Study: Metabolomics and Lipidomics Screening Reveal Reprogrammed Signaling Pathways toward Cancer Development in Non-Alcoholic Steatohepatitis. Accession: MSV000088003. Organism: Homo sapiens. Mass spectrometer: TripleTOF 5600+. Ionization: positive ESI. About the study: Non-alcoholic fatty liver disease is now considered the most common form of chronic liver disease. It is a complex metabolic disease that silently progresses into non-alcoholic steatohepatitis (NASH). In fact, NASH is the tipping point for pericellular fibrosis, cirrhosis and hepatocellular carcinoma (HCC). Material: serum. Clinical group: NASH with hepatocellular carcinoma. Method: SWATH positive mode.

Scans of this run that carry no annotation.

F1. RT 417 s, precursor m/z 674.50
Short:
653.3034, 429.0853, 355.0721, 663.2604, 661.3078, 667.2789, 553.3054, 662.3796
Medium:
658.3561, 616.3704, 667.3848, 659.3154, 671.3193, 668.3602, 671.2509, 663.3766, 660.2925, 638.3661, 617.3773, 669.3839, 666.3222, 653.3733
Tall:
656.3564, 654.3373, 672.3383, 670.3345, 655.3402, 657.3651

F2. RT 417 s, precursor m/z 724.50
Medium:
719.2784, 717.2822, 716.3895, 722.4178
Tall:
701.2787, 714.3885, 707.3879, 703.3093, 719.3520, 713.3965, 712.3748, 715.4112, 700.3610, 717.3494, 711.2657, 656.3647, 706.4559, 714.2310, 715.2653, 705.3529, 701.3607, 708.3405, 716.2867, 626.3462

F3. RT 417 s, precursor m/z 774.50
Medium:
743.4456, 754.4272, 767.4467, 727.4278, 752.3655, 365.1603, 764.3342, 763.3545, 763.2245, 639.3558, 760.3331, 760.2206
Tall:
765.4115, 755.3894, 756.3740, 769.4067, 766.3999, 764.4342, 767.3959, 750.4202, 759.2358, 768.4387, 770.5505, 758.2225, 751.4346, 770.3652, 757.3997, 761.2181

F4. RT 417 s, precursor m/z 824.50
Medium:
821.7181, 812.7154, 805.3172, 801.4019, 800.3890, 819.3036, 818.4792, 811.7449
Tall:
811.4086, 819.4379, 807.3697, 822.4481, 805.3646, 573.3261, 813.4156, 822.6833, 816.3994, 820.3399, 810.4401, 802.3425, 809.4434, 821.3619, 814.4374, 804.4179, 808.3973, 813.7504, 112.8942, 114.8906

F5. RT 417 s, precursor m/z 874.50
Medium:
859.6864, 860.3278, 859.0400, 859.4620, 365.1521
Tall:
852.3798, 852.0446, 856.3909, 862.2687, 852.7192, 868.4241, 869.4184, 863.5192, 864.7165, 859.3677, 864.3644, 579.5109, 853.4316, 817.3634, 861.5256, 852.8467, 851.7036, 872.0013, 865.3812, 854.4536, 846.0349, 864.4750, 853.3736

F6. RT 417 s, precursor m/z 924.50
Medium:
919.4160, 905.8437, 856.2815, 916.4421, 922.4374, 914.2310, 908.2803, 909.2784
Tall:
912.3936, 918.4940, 902.5139, 905.6624, 910.4620, 922.0043, 909.9351, 904.8286, 918.2516, 910.2681, 904.5735, 915.9166, 903.4911, 919.9417, 909.4507, 112.8966, 905.3493, 907.4130, 907.9096, 878.4785

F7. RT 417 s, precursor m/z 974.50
Medium:
971.4664, 963.5158, 950.6014, 972.5157, 972.6624, 967.4681, 970.3400, 964.1823, 960.3184, 959.2772, 958.2452, 958.9210, 956.2353, 954.0007
Tall:
972.5822, 966.8502, 962.4816, 966.4335, 960.4854, 953.4381, 950.9585, 955.4930, 967.1822, 958.4135, 951.6168, 967.5617

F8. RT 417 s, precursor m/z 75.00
Short:
53.0361, 56.0517, 55.0527, 65.0373, 72.0782, 70.0652, 50.0122, 58.0373, 57.0557, 68.0505, 57.0315
Medium:
61.0279, 53.0006, 60.0443, 60.0798
Tall:
59.0491, 69.0430

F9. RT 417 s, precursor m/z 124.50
Medium:
59.0717, 73.0633, 65.0377, 121.0326, 107.0567, 122.0929, 79.0517, 119.0858, 91.0532, 70.0632, 84.0427, 81.0669, 77.0387, 109.0091, 55.0525, 69.0688, 93.0635, 61.0349, 72.0806, 115.0999, 113.0983, 67.0493, 109.0755, 94.0629
Tall:
118.0854, 58.0638, 114.0900, 59.0486

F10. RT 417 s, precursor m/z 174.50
Medium:
130.0671, 105.0723, 70.0282, 67.0549, 95.0872, 77.0386, 93.0657, 153.0712, 170.0984, 141.9562, 160.0928
Tall:
72.0440, 162.1122, 135.0447, 149.0226, 159.1112, 118.0646, 146.0595, 115.0535, 143.0753, 163.0412, 91.0549, 158.0952, 81.0676, 117.0593, 114.0550, 133.0646, 120.0802

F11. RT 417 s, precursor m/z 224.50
Short:
159.0906, 91.0519, 165.0568, 132.0806, 183.0875, 219.1735, 177.1268, 93.0677, 220.1806, 128.0577
Medium:
144.0786, 170.0578, 189.0720, 205.1569, 143.0725, 60.0794, 130.0618, 115.0523, 142.0638, 149.0220, 147.0616, 119.0679, 117.0612, 59.0588, 145.0853
Tall:
188.0691, 146.0585, 118.0639

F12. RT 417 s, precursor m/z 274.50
Short:
239.1451, 209.1277, 89.0580, 120.0792, 237.1666, 166.0835, 255.1613, 226.0260, 183.1075, 177.1099, 269.1188, 261.1221, 262.1388, 161.0906, 235.2010, 253.1736, 136.0722, 229.2111, 259.2072, 256.1794, 121.0263, 188.0683, 201.0479, 57.0682
Medium:
150.0233, 133.0844, 205.0828
Tall:
149.0210

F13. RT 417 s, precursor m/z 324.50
Short:
87.0422, 297.1477, 317.1275, 247.1394, 265.1609, 305.1555, 308.1969, 131.0686, 284.1779, 207.1227, 290.1886, 175.0928, 151.0952, 188.0688, 301.1323
Medium:
283.1726, 221.1369, 239.1485, 134.0867, 321.1274, 309.1896, 195.1213, 178.1122, 90.0623, 163.0923
Tall:
133.0839, 89.0580, 177.1109

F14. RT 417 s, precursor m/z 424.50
Medium:
401.2401, 185.1177, 407.1619, 406.1584, 419.1331, 409.2087, 133.0866, 351.2034, 411.2249, 405.2431, 386.2037, 295.1102, 415.2236, 422.1610, 401.1085, 87.0445, 397.2094, 391.1892, 416.2224, 421.1768, 177.1149, 403.1597, 219.1208, 221.0840, 418.2701
Tall:
405.1550, 404.2200, 420.1901

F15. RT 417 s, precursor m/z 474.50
Medium:
463.1545, 147.0656, 281.0522, 451.1769, 430.0901, 457.2827, 207.0288, 459.1774, 448.1209, 464.1825, 291.1612, 133.0843, 459.2598
Tall:
445.1181, 341.0179, 429.0864, 221.0835, 467.1878, 461.2756, 453.1745, 465.1797, 455.1866, 462.2710, 342.0202, 446.1255, 447.1208, 295.1015, 369.1249

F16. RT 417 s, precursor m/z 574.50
Medium:
560.2552, 505.3011, 557.2258, 557.2690, 558.2728, 545.2831, 567.2144, 560.3126, 487.3053, 550.3051, 570.2260, 570.3349, 563.2778, 555.2987, 554.1451, 239.1438, 521.3011, 506.2954, 519.3171
Tall:
561.2646, 559.2531, 555.2358, 569.2137, 572.3444, 562.2745, 571.2261, 556.2572, 553.2391

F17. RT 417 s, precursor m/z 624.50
Short:
617.2703, 532.3208, 221.0873, 608.3115, 356.0709, 572.3485
Medium:
611.1924, 355.0731, 618.3795, 612.1857, 601.2393, 614.3662, 615.3609, 615.2632, 611.2872, 604.3679, 612.3429, 613.2031, 610.3206, 531.3177, 598.3566, 606.3028, 616.2435, 607.3617, 599.3638
Tall:
616.3748, 617.3770, 610.1909

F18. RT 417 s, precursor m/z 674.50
Short:
651.3467, 614.3712, 662.3303
Medium:
658.3538, 671.3542, 616.3649, 661.2857, 668.3605, 669.3359, 657.2802, 617.3729, 658.3063, 638.3318, 659.3087, 652.3481, 429.0863, 659.2507, 569.2709, 667.4008, 664.3165, 653.2891, 661.4369
Tall:
656.3638, 654.3362, 672.3339, 655.3413, 657.3653, 670.3347

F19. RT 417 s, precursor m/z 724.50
Medium:
719.3997, 654.3278, 719.4410, 713.3882, 705.2779, 663.3755, 677.2620
Tall:
717.4281, 701.2913, 717.3048, 720.3605, 712.3475, 716.3736, 711.2629, 710.2484, 642.3859, 710.4636, 718.4262, 676.3522, 721.3906, 722.3197, 716.2770, 715.4385, 714.3227, 719.3448, 705.3372, 700.3658, 709.4341

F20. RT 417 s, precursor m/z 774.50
Medium:
761.3199, 771.5068, 750.4189, 772.0031, 741.4146, 743.4515, 754.4644, 725.4058, 741.3813, 768.4351, 770.4385, 755.4510, 756.3015
Tall:
765.4055, 767.4345, 755.3885, 766.4250, 764.4499, 760.2169, 771.3489, 751.4222, 753.3923, 756.4847, 757.4391, 769.4034, 727.4445, 768.4721, 758.2247

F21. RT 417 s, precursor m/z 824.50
Medium:
822.3571
Tall:
814.4264, 817.4974, 806.4604, 810.4118, 809.4216, 805.3082, 822.4717, 812.4949, 814.9180, 814.6075, 813.4511, 822.6199, 820.4301, 813.2739, 751.4590, 807.4591, 817.0272, 811.4224, 824.4980, 808.4630, 803.3738, 789.2932, 749.4288, 206.9865, 800.8636

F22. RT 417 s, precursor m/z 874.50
Medium:
579.5396, 870.4472, 866.3921, 850.4523, 864.7368, 862.2763, 871.7001, 868.4614, 863.2411, 868.1442, 852.6995
Tall:
861.5231, 852.0428, 852.3807, 851.7159, 863.5201, 862.5537, 862.4296, 850.7759, 859.3686, 872.3542, 859.0374, 864.3624, 852.7369, 551.5087, 866.0247, 853.0683, 853.4485

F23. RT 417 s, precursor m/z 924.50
Tall:
912.4131, 904.4929, 906.2521, 911.4420, 920.5372, 909.3038, 907.2728, 913.4170, 912.2991, 906.3421, 918.5051, 916.7406, 914.3989, 907.4514, 921.4987, 910.5229, 909.4235, 919.9565, 917.3589, 916.4379, 914.9566, 913.2122, 905.9825, 906.5327, 904.8837, 901.7173, 900.2761, 900.7507

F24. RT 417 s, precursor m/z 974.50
Medium:
112.8903, 970.4666, 962.9319, 956.5270, 954.9640, 967.1493, 965.5455, 962.4061, 960.4969, 958.4497, 824.5004
Tall:
972.5971, 961.5331, 965.2017, 952.4809, 953.7860, 969.4965, 954.7621, 952.7570, 966.8574, 963.8743

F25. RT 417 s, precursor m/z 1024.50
Medium:
1009.5599, 1008.5566, 112.8927, 1021.1323, 1015.2137, 1015.5801, 1008.1320, 1002.5796, 880.4541, 863.2079, 1019.3866, 1009.4796, 1006.5767, 1003.4249, 976.2784, 986.2316, 962.4017
Tall:
1004.7847, 1004.4437, 1016.6042, 1014.4977, 1020.4137, 1020.8345, 1005.4434, 1004.5624, 1018.4445, 1008.0961, 1003.5009

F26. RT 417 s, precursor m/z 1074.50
Medium:
1072.8650, 1071.3854, 1068.0044, 1064.5089, 1065.5570, 1065.7717, 1002.0341, 782.5193, 1068.3224, 1070.4657, 1068.4982, 1065.9792, 1062.4779, 1063.0671, 1063.5461, 1056.5730, 991.3117, 895.5070
Tall:
1061.4843, 1058.5415, 1059.9937, 1070.1746, 1066.4041, 1053.9796, 1064.3407, 1060.8398, 1071.5148, 1054.5063

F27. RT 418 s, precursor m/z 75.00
Short:
60.0808, 53.0395, 70.0643, 67.9924
Medium:
61.0341, 69.0452, 53.0024, 60.0455, 72.0789, 55.0543, 65.0395
Tall:
59.0492

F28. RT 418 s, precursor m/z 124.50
Medium:
91.0542, 65.0392, 121.0302, 59.0740, 77.0407, 73.0642, 81.0708, 109.0139, 93.0698, 122.0949, 70.0664, 119.0892, 55.0551, 55.0164, 72.0812, 84.0431, 121.0898, 79.0536, 60.0443, 80.0517, 115.0821, 86.0974, 94.0677, 114.0654
Tall:
118.0864, 58.0654, 59.0493, 114.0910

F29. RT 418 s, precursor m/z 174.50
Medium:
120.0789, 145.0715, 165.0707, 79.0525, 95.0834, 158.0940, 92.0556, 160.0974, 77.0376, 81.0678, 88.0189
Tall:
72.0431, 149.0234, 162.1116, 146.0593, 135.0418, 118.0643, 143.0730, 117.0614, 159.1119, 115.0521, 91.0530, 114.0552, 141.0536, 84.9566, 142.0659, 133.0646, 105.0694

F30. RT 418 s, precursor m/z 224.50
Short:
159.0649, 129.0681, 132.0805, 220.1810, 171.0636, 177.1263, 177.0537, 219.1736, 183.0752
Medium:
144.0807, 170.0587, 189.0726, 147.0622, 143.0720, 205.1569, 149.0220, 130.0651, 115.0551, 142.0642, 145.0881, 159.0881, 60.0795, 117.0650, 119.0677, 91.0532
Tall:
188.0693, 146.0596, 118.0645

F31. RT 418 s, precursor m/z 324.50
Short:
87.0432, 131.0702, 207.1228, 321.1311, 265.1697, 178.1145, 308.1962, 284.1811, 290.1860, 247.1426, 188.0712, 151.0961, 301.1386, 317.1190, 322.1349, 251.1534, 315.1339
Medium:
283.1768, 221.1376, 239.1499, 134.0884, 309.1917, 195.1217, 163.0927, 90.0622
Tall:
133.0856, 89.0593, 177.1120

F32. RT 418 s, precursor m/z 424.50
Medium:
406.1559, 407.1554, 351.2001, 409.2034, 149.0232, 415.2175, 403.1555, 411.2222, 195.1192, 133.0870, 401.1169, 419.1300, 295.1064, 177.1123, 421.1922, 418.2307, 175.0980, 409.1463, 391.1989, 416.2159, 296.1063, 405.2179, 413.2088, 404.1568
Tall:
405.1536, 404.2200, 420.1906, 401.2416

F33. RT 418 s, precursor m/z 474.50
Medium:
462.2790, 459.1740, 221.0821, 295.1051, 462.1453, 342.0157, 463.1591, 147.0618, 455.1858, 447.1203, 463.2864, 457.2269, 430.0803, 195.1210, 370.1225, 456.1973, 469.2019
Tall:
445.1165, 341.0180, 429.0883, 446.1179, 461.2689, 465.1835, 453.1693, 467.1831, 451.1915, 369.1181, 459.2499

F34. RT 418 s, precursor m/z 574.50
Medium:
559.3112, 571.2350, 556.2787, 563.2702, 560.2620, 567.2238, 556.2199, 570.2263, 505.3025, 565.2622, 558.2731, 564.3284, 572.2889, 469.2669, 487.2929, 568.3237, 560.3118, 543.2615, 475.2907, 565.2001
Tall:
555.2323, 561.2726, 557.2382, 559.2495, 569.2209, 572.3417, 553.2382, 562.2676

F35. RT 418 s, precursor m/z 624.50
Short:
221.0861, 586.3503, 573.2932, 357.0686, 611.3130, 606.3340
Medium:
610.1888, 614.3594, 611.1890, 355.0692, 531.3205, 618.3814, 601.2609, 612.3356, 612.1881, 615.2614, 614.2026, 613.1909, 615.3538, 598.3650, 553.2964, 543.2665, 619.2476, 600.3340, 604.3685, 610.3148
Tall:
616.3768, 617.3793

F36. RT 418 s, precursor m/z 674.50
Short:
671.3974, 659.3857, 666.3380, 430.0719, 598.3522, 573.3411
Medium:
616.3722, 659.2781, 617.3760, 671.3165, 658.3748, 667.3742, 652.3380, 658.3215, 663.2796, 657.2886, 429.0927, 638.3576, 639.3443, 668.3564, 662.3881, 614.3649
Tall:
656.3603, 654.3350, 672.3360, 670.3228, 655.3359, 657.3550

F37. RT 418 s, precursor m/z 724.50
Tall:
708.3953, 717.4225, 713.3954, 719.3741, 715.4294, 701.3129, 712.6500, 703.2938, 715.3476, 710.2497, 718.4244, 642.3709, 711.3051, 706.4494, 721.3738, 714.3246, 720.4234, 707.4093, 683.3876, 704.3540, 487.2827, 717.2971, 712.3625, 716.4463, 699.3967, 702.2893, 609.1913, 709.4222

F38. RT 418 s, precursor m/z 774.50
Medium:
766.6260, 727.4269, 757.5028, 771.3438, 750.4512, 741.3972, 769.4415, 760.2424, 752.4084, 757.7980, 757.3885, 757.2867, 754.4030, 735.2991, 759.2893, 365.1536, 759.4473, 579.5286
Tall:
767.4316, 765.4078, 755.4034, 764.4312, 753.4198, 766.4234, 768.4288, 758.2272, 756.4073, 751.4146

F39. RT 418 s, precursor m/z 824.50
Tall:
810.7642, 812.3137, 813.3682, 806.3936, 815.4304, 804.3577, 814.9355, 806.3226, 725.3572, 817.5790, 809.9266, 810.4491, 807.3201, 551.5095, 812.4981, 811.4528, 808.7150, 820.4651, 811.3861, 820.3492, 817.4415, 801.3772, 812.0856, 808.3956, 112.8958, 623.5137, 822.7748, 819.3746

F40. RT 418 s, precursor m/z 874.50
Medium:
579.5431, 852.4262, 852.0370, 865.7053, 853.5243, 577.5287, 851.4435, 866.7923, 869.4110, 864.7213, 866.4796, 864.3317, 854.4632, 853.7820, 865.3659, 578.5244, 760.3536, 250.9155, 870.3970, 852.3814
Tall:
861.5146, 862.5117, 851.7021, 859.6984, 859.3511, 860.4799, 867.5442, 859.0452

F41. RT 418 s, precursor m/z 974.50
Medium:
967.2090, 250.9110, 968.5231, 969.3846, 966.4058, 962.1783, 958.4672, 957.4269, 945.5695, 840.3500, 836.9147, 112.8906, 967.1715, 970.0160, 965.5850, 952.2994, 933.7383, 206.9807, 252.9149
Tall:
972.5877, 961.5433, 952.4737, 952.5922, 963.4968, 958.9373, 971.5228, 968.3561

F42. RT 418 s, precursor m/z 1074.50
Medium:
250.9173, 1071.2097, 1065.3108, 1065.5781
Tall:
1056.7362, 1065.2324, 1068.0834, 1068.5444, 1055.5038, 900.2422, 1068.4382, 1068.3274, 1061.9578, 1059.4005, 1056.0294, 1052.2695, 1051.1429, 1038.7715, 894.2185, 805.6800, 1070.7891, 1062.1833, 1058.4768, 1055.5685, 1054.4926, 112.8970, 1021.6965, 912.3033

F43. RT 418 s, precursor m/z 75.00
Short:
51.0223, 67.0466, 72.0805, 70.0632, 53.0396, 57.0320, 61.0426, 58.0643
Medium:
69.0446, 60.0502, 61.0291, 53.0023, 58.8871
Tall:
59.0503

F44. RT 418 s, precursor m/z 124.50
Medium:
59.0487, 65.0378, 77.0388, 73.0647, 121.0267, 72.0791, 119.0897, 121.0698, 91.0536, 70.0642, 81.0684, 93.0582, 79.0530, 103.0580, 116.0699, 107.0691, 113.0625, 57.0673, 74.0604, 80.0494, 114.0653, 66.0365, 120.0821, 99.0445
Tall:
118.0851, 58.0644, 114.0904, 59.0718

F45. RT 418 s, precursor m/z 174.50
Medium:
79.0545, 55.0537, 70.0296, 114.0556, 69.0697, 103.0486, 121.0262, 107.0761, 144.0796, 67.0534, 116.0601
Tall:
72.0439, 149.0228, 118.0627, 91.0524, 115.0520, 162.1129, 143.0687, 146.0602, 135.0424, 107.0475, 159.1129, 117.0549, 65.0380, 70.0637, 105.0694, 77.0377, 81.0688

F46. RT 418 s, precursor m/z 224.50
Short:
142.0654, 91.0532, 220.1766, 185.0797, 161.0923, 206.1618, 165.0543, 217.1047, 159.0627, 200.1248
Medium:
144.0793, 189.0733, 170.0592, 143.0722, 205.1583, 130.0628, 115.0523, 147.0613, 60.0795, 117.0607, 149.0212, 59.0585, 119.0666, 159.0895, 145.0855
Tall:
188.0690, 146.0585, 118.0635

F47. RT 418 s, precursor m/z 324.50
Short:
163.0970, 195.1210, 265.1631, 188.0689, 308.1979, 290.1837, 131.0694, 247.1426, 284.1743, 103.0396, 305.1527, 301.1430, 321.1275, 319.1277, 315.1337, 207.1226, 316.1601
Medium:
283.1742, 239.1484, 221.1378, 134.0890, 178.1132, 87.0425, 90.0627, 309.1907
Tall:
133.0849, 89.0592, 177.1115

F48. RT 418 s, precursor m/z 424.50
Medium:
401.2355, 391.1910, 419.1480, 207.0310, 415.2176, 221.0870, 133.0843, 420.2513, 409.1898, 402.2420, 175.0963, 406.1527, 405.2181, 413.2159, 297.0942, 418.2628, 89.0576, 414.2199, 341.0187, 417.0872, 403.1595
Tall:
405.1467, 404.2137, 420.1889, 351.1943, 407.1613, 411.2201, 421.1575

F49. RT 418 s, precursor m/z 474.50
Medium:
147.0646, 431.0894, 295.1029, 430.0925, 457.2253, 469.1771, 133.0874, 281.0500, 465.1869, 463.1561, 462.1519, 462.2811, 343.0110, 468.1921, 207.0300, 239.1525, 455.1978
Tall:
445.1210, 341.0187, 446.1244, 429.0906, 221.0840, 461.2765, 453.1726, 447.1197, 369.1213, 342.0164, 467.2079

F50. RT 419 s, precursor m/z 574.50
Medium:
562.2820, 559.3093, 556.2567, 553.2453, 572.3394, 557.2206, 557.2879, 560.2601, 570.2291, 505.3015, 554.2513, 558.2796, 563.2885, 566.2568, 545.2723, 570.3441, 572.2472, 487.3014, 565.2787, 567.2361, 571.3310, 560.3210, 384.2284
Tall:
555.2303, 561.2637, 569.2150, 559.2571, 571.2357

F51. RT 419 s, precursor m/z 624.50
Short:
317.1887, 621.3409, 613.2655, 527.2896, 615.3535, 609.3151
Medium:
610.1815, 611.1840, 618.3810, 355.0717, 531.3160, 614.3557, 615.2687, 612.1829, 613.1948, 612.3407, 601.2482, 543.2591, 603.2529, 598.3538, 611.3064, 610.3123, 613.3475, 356.0739, 532.3303, 617.2922
Tall:
616.3704, 617.3710
